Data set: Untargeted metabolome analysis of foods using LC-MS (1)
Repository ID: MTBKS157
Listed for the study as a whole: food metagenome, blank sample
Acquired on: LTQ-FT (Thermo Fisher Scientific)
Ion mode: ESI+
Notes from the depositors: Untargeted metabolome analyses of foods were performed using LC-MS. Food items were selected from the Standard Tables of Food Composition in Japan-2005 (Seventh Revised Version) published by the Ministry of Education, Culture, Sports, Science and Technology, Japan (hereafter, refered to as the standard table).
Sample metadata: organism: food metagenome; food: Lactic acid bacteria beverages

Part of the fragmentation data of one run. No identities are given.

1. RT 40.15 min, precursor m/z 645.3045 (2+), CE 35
major (>30%): 463.090 / 827.457 / 884.421
moderate (10-30%): 406.132 / 435.323 / 616.373 / 674.248 / 828.609 / 836.604 / 885.529
minor (<10%): 573.506 / 617.297 / 941.656 / 1157.583

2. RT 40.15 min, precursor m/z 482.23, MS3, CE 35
major (>30%): 369.157 / 464.131
moderate (10-30%): 351.141
minor (<10%): 300.111 / 306.156 / 341.101 / 368.554 / 437.140 / 454.209

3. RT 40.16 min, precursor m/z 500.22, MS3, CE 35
major (>30%): 482.210
moderate (10-30%): 369.209 / 464.251
minor (<10%): 282.217 / 351.175 / 368.504 / 436.124 / 454.413 / 472.367

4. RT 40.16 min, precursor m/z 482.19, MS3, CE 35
major (>30%): 351.294 / 369.198 / 464.185
minor (<10%): 300.360 / 320.298 / 350.670 / 368.483 / 437.316 / 438.525 / 454.156 / 454.781

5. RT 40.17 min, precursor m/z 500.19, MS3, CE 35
major (>30%): 464.293 / 482.323
moderate (10-30%): 369.167
minor (<10%): 300.020 / 323.254 / 350.720 / 387.348 / 454.088 / 463.690 / 472.332 / 481.712

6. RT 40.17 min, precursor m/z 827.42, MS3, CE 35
major (>30%): 616.346 / 695.292 / 810.479
moderate (10-30%): 422.151 / 480.393 / 677.640 / 678.463 / 727.999 / 791.022 / 809.707
minor (<10%): 484.079 / 549.500 / 566.228 / 715.552

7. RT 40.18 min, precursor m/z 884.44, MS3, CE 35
major (>30%): 707.325 / 735.363 / 866.486 / 867.560
moderate (10-30%): 497.219 / 655.730 / 673.452 / 708.328 / 753.315 / 848.415
minor (<10%): 684.529 / 821.506 / 838.300 / 849.832

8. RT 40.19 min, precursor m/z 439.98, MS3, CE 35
major (>30%): 217.133 / 245.055 / 317.953
minor (<10%): 218.178 / 246.030 / 342.213 / 431.646

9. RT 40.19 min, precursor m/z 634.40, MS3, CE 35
major (>30%): 484.528 / 502.472 / 617.410
moderate (10-30%): 270.311 / 365.455 / 456.553 / 463.209 / 480.348 / 616.688
minor (<10%): 464.669 / 474.626 / 520.565 / 599.318 / 618.672

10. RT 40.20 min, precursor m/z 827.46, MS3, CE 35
major (>30%): 616.339 / 695.477 / 728.069 / 810.578
moderate (10-30%): 484.447 / 677.419 / 678.325 / 713.731 / 757.893
minor (<10%): 307.402 / 404.915 / 469.357 / 631.404 / 792.501

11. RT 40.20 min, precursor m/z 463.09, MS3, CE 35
major (>30%): 435.287
moderate (10-30%): 350.455 / 427.570
minor (<10%): 271.284 / 376.427

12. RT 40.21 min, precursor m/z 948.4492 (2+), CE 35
major (>30%): 503.230 / 825.467 / 840.439 / 930.664 / 1375.642 / 1393.736 / 1857.463
moderate (10-30%): 858.381 / 1133.434 / 1177.594 / 1807.303 / 1835.426 / 1879.921 / 1890.479
